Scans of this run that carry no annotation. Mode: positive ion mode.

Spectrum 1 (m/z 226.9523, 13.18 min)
111.118	93
130.151	90
142.166	100
143.961	61
146.082	80
156.073	79
184.207	84
184.891	75
211.114	68
225.202	94

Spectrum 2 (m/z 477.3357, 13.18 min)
134.999	15
172.118	16
211.102	12
245.070	9
268.026	9
270.978	16
275.043	14
475.098	9
475.325	37
477.335	100

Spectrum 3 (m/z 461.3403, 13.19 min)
90.983	14
116.051	14
120.991	13
150.131	17
172.119	13
200.954	19
327.180	15
359.194	30
459.322	38
461.338	100

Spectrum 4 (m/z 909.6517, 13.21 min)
226.949	14
272.942	6
282.892	6
304.123	7
398.254	6
466.509	6
523.596	7
595.889	6
635.867	6
909.652	100

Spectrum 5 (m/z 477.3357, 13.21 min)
135.003	15
151.076	10
171.009	10
210.092	11
268.032	13
275.047	11
286.101	10
475.105	13
475.317	28
477.334	100

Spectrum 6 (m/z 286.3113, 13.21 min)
149.012	10
152.105	13
173.137	12
216.920	10
218.120	16
239.143	10
247.873	17
270.131	10
284.292	31
286.310	100

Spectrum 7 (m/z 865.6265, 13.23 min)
172.117	4
206.897	4
216.932	4
226.950	8
288.980	4
313.115	4
393.304	6
479.354	4
863.710	4
865.621	100

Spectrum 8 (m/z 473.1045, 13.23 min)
116.052	25
135.002	15
172.114	37
200.954	12
270.969	12
425.379	10
470.718	12
471.106	96
471.399	10
473.102	100

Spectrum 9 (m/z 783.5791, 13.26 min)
122.097	3
184.074	4
189.015	3
301.139	6
393.297	100
394.299	26
395.303	4
413.266	47
414.268	21
449.337	3

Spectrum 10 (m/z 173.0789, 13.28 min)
122.068	14
135.108	12
159.093	10
173.078	100

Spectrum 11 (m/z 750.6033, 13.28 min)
90.971	8
190.030	8
301.141	10
413.265	100
414.267	39
415.269	16
654.371	8
664.459	8
685.438	20
686.439	10

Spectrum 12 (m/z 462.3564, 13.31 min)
166.082	9
200.948	8
256.966	8
393.254	8
420.308	8
423.326	9
442.324	10
459.393	14
460.391	14
462.353	100

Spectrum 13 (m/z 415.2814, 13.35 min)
125.001	15
156.143	18
217.102	12
268.179	14
349.180	20
349.208	20
372.331	13
387.192	12
413.268	19
415.275	100

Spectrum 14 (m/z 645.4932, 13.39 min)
116.053	7
150.127	5
158.959	4
173.077	13
268.156	7
296.261	3
323.240	4
379.333	4
643.431	4
645.492	100

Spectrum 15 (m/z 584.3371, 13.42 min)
116.051	6
156.139	8
172.112	7
268.082	10
284.289	16
299.218	6
363.246	7
455.183	12
456.178	6
584.336	100

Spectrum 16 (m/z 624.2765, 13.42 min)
150.130	8
226.954	10
351.980	6
393.971	7
413.978	10
420.883	11
540.005	12
541.004	7
622.028	100
622.410	6

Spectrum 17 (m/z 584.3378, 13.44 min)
138.062	9
150.128	21
156.141	12
158.969	10
165.147	9
226.962	10
284.292	20
363.251	24
395.218	24
584.335	100

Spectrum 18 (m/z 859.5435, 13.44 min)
146.985	14
150.127	29
226.949	22
420.896	16
466.539	13
518.004	13
603.303	17
659.356	15
685.430	18
859.540	100

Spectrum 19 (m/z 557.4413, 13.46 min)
172.116	19
173.118	12
216.929	19
226.954	16
352.898	19
426.328	13
487.361	14
555.386	18
555.465	19
557.438	100

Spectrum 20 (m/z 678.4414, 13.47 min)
150.127	53
200.951	22
226.950	16
463.307	18
474.938	21
489.319	25
540.881	22
552.325	21
675.669	21
678.435	100

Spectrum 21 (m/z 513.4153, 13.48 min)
134.998	10
158.958	12
226.948	11
283.258	12
473.319	10
475.320	14
475.397	11
510.319	15
510.497	21
513.413	100

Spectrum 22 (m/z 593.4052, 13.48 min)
173.078	11
176.053	5
184.102	6
310.316	11
369.151	6
481.287	5
482.284	7
591.385	9
591.556	8
593.404	100

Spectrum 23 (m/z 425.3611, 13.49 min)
112.127	3
130.087	3
134.999	3
135.090	4
173.129	3
218.922	3
220.118	3
406.358	4
423.439	3
425.359	100

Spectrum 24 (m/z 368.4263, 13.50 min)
119.092	6
157.097	5
166.991	7
167.068	6
219.065	5
226.189	5
233.895	6
301.211	6
366.368	5
368.425	100

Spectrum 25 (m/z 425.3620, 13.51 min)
116.955	5
138.132	6
171.064	4
189.162	4
218.923	4
365.328	4
382.154	4
423.296	5
423.452	6
425.359	100

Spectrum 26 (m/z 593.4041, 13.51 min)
150.128	17
173.077	100
184.886	11
354.991	9
456.851	9
456.917	10
461.181	9
461.326	9
590.563	14
593.402	19

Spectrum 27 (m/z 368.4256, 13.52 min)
135.124	7
165.977	12
166.996	6
175.950	6
184.894	6
199.964	11
216.931	7
233.061	6
321.118	7
368.425	100

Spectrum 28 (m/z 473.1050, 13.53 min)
116.052	20
135.004	12
172.114	36
219.091	7
270.987	7
283.260	8
406.362	12
407.370	9
471.106	88
473.103	100

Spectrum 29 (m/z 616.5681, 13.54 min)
136.109	21
141.147	16
150.127	19
151.130	17
158.960	19
201.072	16
284.910	16
310.308	24
333.205	16
616.562	100

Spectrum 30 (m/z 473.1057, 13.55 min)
116.054	37
117.058	5
118.046	6
128.144	8
172.115	69
173.119	12
200.954	5
288.032	8
471.105	90
473.103	100

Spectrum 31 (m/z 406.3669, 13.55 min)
184.075	10
202.993	8
217.145	9
222.174	10
226.164	12
230.897	9
265.273	10
268.831	9
287.192	9
406.366	100

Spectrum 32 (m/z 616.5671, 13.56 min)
136.112	20
150.130	21
161.141	14
197.144	14
200.947	17
412.850	13
613.531	16
614.457	15
614.558	17
616.565	100

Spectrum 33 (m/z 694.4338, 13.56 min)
150.131	20
226.948	19
396.144	12
398.163	11
424.139	100
425.145	21
426.134	20
441.313	13
692.458	13
694.431	48

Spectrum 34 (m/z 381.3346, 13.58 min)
137.100	9
167.993	9
168.995	11
216.922	10
227.174	8
256.271	10
315.196	9
379.190	23
379.306	8
381.332	100

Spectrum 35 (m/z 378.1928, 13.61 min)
90.975	12
166.985	20
167.993	77
168.995	11
182.095	11
297.252	11
314.176	14
351.169	12
376.369	17
378.191	100

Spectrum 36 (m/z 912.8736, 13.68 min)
150.124	7
158.960	7
184.083	8
226.953	20
441.310	15
491.342	10
493.361	10
494.565	100
495.570	56
496.573	16

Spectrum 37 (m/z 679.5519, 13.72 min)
172.112	3
197.969	2
390.162	2
404.908	2
441.296	3
676.564	2
677.510	2
677.627	3
677.671	3
679.549	100

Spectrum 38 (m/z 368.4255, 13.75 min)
144.135	11
150.129	10
158.156	10
160.969	10
161.136	11
167.076	9
229.185	10
366.190	11
366.373	41
368.426	100

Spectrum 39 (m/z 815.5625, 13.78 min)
132.984	18
135.007	16
150.127	100
151.128	25
184.071	34
542.923	16
558.804	16
631.471	15
813.680	18
815.567	31

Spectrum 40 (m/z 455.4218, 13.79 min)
143.119	35
156.141	62
184.893	17
185.073	14
199.180	100
200.181	21
217.191	59
263.099	13
453.360	22
455.417	77

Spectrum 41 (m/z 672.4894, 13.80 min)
150.126	16
217.103	100
218.106	14
228.234	25
229.235	24
244.986	14
265.972	10
424.341	10
670.611	21
672.487	43

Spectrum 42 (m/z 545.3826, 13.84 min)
150.132	9
270.976	14
291.213	9
320.002	9
479.345	11
504.175	8
542.480	19
543.388	11
543.463	8
545.378	100

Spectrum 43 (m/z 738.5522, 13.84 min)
150.128	11
173.076	17
200.201	7
226.951	5
499.140	5
530.860	8
735.594	8
736.610	7
736.651	7
738.549	100

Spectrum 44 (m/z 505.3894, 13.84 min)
172.116	27
256.261	44
284.294	44
461.338	28
462.344	18
463.345	46
464.353	20
465.371	66
503.374	15
505.385	100

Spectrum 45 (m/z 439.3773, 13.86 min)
119.087	7
147.113	9
166.986	8
230.244	7
230.263	9
271.241	10
352.367	7
419.321	8
437.239	11
439.375	100

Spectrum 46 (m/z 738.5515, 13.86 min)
136.112	16
150.128	31
173.077	41
484.320	9
588.516	14
695.629	10
735.597	10
736.613	15
736.665	19
738.551	100

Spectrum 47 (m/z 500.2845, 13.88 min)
158.959	4
226.951	8
310.308	10
311.312	4
419.284	2
461.339	10
462.337	2
497.574	4
498.505	5
500.281	100

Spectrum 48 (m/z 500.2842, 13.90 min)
158.959	4
226.952	9
310.313	15
311.316	4
362.918	5
459.328	9
461.337	20
462.353	5
497.566	9
500.281	100

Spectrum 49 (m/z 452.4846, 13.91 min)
129.987	14
159.116	11
162.993	12
228.233	32
256.265	18
270.318	11
422.379	12
450.321	17
450.403	19
452.483	100

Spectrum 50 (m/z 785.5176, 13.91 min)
116.083	21
150.128	47
173.082	38
200.949	20
226.949	21
378.818	29
441.245	21
472.914	20
747.573	20
785.513	100

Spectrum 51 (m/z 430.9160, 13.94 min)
158.962	56
173.121	14
217.108	14
226.949	100
227.959	11
246.125	12
386.346	11
388.230	13
414.222	11
429.317	27

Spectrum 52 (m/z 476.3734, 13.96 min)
135.002	13
187.144	6
263.119	6
270.980	16
310.310	100
311.312	21
393.292	6
474.328	8
474.463	12
476.368	45

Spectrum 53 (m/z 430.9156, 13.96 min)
90.979	13
167.995	12
173.121	13
197.974	12
214.992	12
223.143	11
226.950	100
428.311	14
428.706	12
429.306	24

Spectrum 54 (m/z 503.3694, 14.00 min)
148.077	19
172.113	18
311.294	36
461.338	28
462.345	33
463.352	48
464.361	19
501.339	28
501.385	19
503.366	100

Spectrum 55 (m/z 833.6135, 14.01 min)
150.126	46
172.113	29
173.077	22
211.146	20
222.869	23
226.955	32
558.833	21
616.805	21
794.472	20
833.611	100

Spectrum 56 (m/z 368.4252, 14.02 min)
185.886	10
233.107	12
234.991	12
296.131	10
308.335	14
327.227	10
327.342	10
331.094	10
339.153	10
368.424	100

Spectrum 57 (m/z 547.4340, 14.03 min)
150.126	75
189.167	29
218.929	26
283.293	28
503.366	32
508.537	31
544.489	31
545.482	41
545.579	48
547.433	100

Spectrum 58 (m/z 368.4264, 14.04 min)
160.124	14
174.015	14
184.889	13
207.111	15
228.090	13
233.910	13
253.882	15
301.125	15
366.143	15
368.422	100

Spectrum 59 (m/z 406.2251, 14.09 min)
109.098	12
116.062	11
135.001	20
166.986	12
167.994	93
169.994	21
172.119	11
349.188	13
364.906	11
406.221	100

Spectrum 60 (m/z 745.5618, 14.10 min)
135.001	31
150.128	42
270.971	29
411.275	14
443.950	16
533.932	16
580.229	15
709.388	26
742.680	15
745.554	100

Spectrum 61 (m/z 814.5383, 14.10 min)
135.105	10
150.127	100
151.130	11
172.114	5
239.239	6
308.117	5
309.082	7
309.219	6
812.603	11
814.528	10

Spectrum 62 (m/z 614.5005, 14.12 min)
135.004	23
150.128	14
173.076	18
312.324	100
313.326	28
314.321	12
611.488	12
612.446	14
612.499	13
614.498	64

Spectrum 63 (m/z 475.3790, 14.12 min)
134.999	14
141.879	9
167.993	9
270.975	23
310.310	15
406.943	12
433.336	9
473.108	14
473.380	12
475.378	100

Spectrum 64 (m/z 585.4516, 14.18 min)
130.162	8
150.131	23
176.080	8
219.101	8
511.369	11
529.387	10
582.513	19
582.603	8
583.507	9
585.448	100

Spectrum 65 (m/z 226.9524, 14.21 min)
97.098	51
116.958	58
158.094	34
158.966	97
167.176	58
168.148	36
184.203	100
185.821	25
197.108	46
211.129	50

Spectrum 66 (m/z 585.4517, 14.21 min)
119.094	7
150.127	14
284.296	8
315.003	9
396.105	7
582.500	7
582.597	8
583.422	11
583.458	9
585.448	100

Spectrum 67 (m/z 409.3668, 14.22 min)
93.069	11
135.000	12
147.116	11
150.124	10
169.004	11
204.050	11
204.075	11
270.973	11
407.320	11
409.365	100

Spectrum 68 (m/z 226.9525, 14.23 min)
111.076	66
114.962	63
116.953	58
125.099	59
153.106	63
158.964	100
171.092	70
184.098	52
197.111	52
225.133	57

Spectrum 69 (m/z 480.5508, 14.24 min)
111.116	12
129.985	23
134.109	12
211.037	12
294.299	12
437.361	12
439.138	14
441.293	19
478.435	18
480.549	100

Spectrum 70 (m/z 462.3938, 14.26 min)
167.994	25
168.994	7
200.951	7
226.952	26
240.229	17
241.232	8
277.012	7
282.310	8
459.282	7
462.393	100

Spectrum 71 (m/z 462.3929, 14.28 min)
135.004	33
158.965	48
167.993	27
226.952	48
237.230	31
270.973	26
291.883	31
419.346	26
460.390	41
462.393	100

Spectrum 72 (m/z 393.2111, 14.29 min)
149.031	13
150.932	10
158.961	12
173.077	13
180.047	11
227.144	12
287.156	13
391.197	11
391.319	12
393.209	100

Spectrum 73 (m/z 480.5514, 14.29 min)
135.115	13
150.124	12
211.094	13
258.273	14
370.333	16
462.391	13
478.235	13
478.351	19
478.433	19
480.549	100

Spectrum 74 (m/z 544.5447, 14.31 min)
131.086	9
150.126	15
270.975	17
285.731	9
310.309	100
311.313	22
312.267	9
501.408	11
542.473	12
544.541	36

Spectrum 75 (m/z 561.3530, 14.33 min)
150.128	15
256.264	14
310.309	37
372.230	23
374.231	15
558.556	87
559.389	15
559.487	13
559.557	43
561.349	100

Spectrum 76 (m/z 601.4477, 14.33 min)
150.128	50
226.951	26
241.155	12
284.297	33
557.476	13
561.348	19
598.526	15
599.480	30
599.530	23
601.440	100

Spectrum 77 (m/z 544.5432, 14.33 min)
135.001	37
172.117	14
200.969	12
202.996	12
270.977	17
310.307	100
311.313	17
542.468	27
542.905	25
544.543	31

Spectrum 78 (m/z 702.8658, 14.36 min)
150.127	70
158.962	22
217.103	100
218.107	25
226.952	41
352.171	27
384.143	19
430.915	41
498.895	28
700.643	29

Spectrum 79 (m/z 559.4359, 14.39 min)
150.128	9
217.110	6
354.890	5
457.361	7
458.371	5
556.461	6
556.495	5
557.465	5
557.507	6
559.432	100

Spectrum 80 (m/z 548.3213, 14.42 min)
150.129	10
299.175	9
301.184	10
327.171	14
359.201	100
360.203	12
361.198	57
545.407	8
546.509	12
548.315	27

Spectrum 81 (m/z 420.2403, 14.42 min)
136.114	12
150.129	13
166.984	21
167.993	99
169.987	26
197.969	17
216.923	37
226.951	27
353.261	12
420.239	100

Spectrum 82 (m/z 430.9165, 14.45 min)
90.975	16
128.953	9
150.125	9
151.138	11
158.966	14
226.951	100
227.950	9
362.922	8
412.928	10
428.427	9

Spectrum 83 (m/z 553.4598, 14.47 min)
115.935	12
254.253	11
298.342	10
361.199	13
378.334	12
550.524	10
550.629	74
551.536	16
551.629	39
553.458	100

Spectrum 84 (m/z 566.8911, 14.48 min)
158.966	87
183.118	18
226.951	76
295.940	24
311.296	20
362.929	65
430.915	100
498.899	22
524.265	21
564.547	35

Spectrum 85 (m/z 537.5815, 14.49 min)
200.953	17
226.955	13
282.319	14
284.296	44
285.301	24
336.929	20
340.354	11
497.366	13
499.394	11
537.578	100

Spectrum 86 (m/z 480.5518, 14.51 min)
133.108	7
150.127	6
233.174	6
242.289	6
256.302	6
285.025	7
436.319	7
450.204	6
478.449	16
480.550	100

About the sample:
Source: Streptococcus gordonii
MS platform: maXis
Sample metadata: material: biofilm extract
Title: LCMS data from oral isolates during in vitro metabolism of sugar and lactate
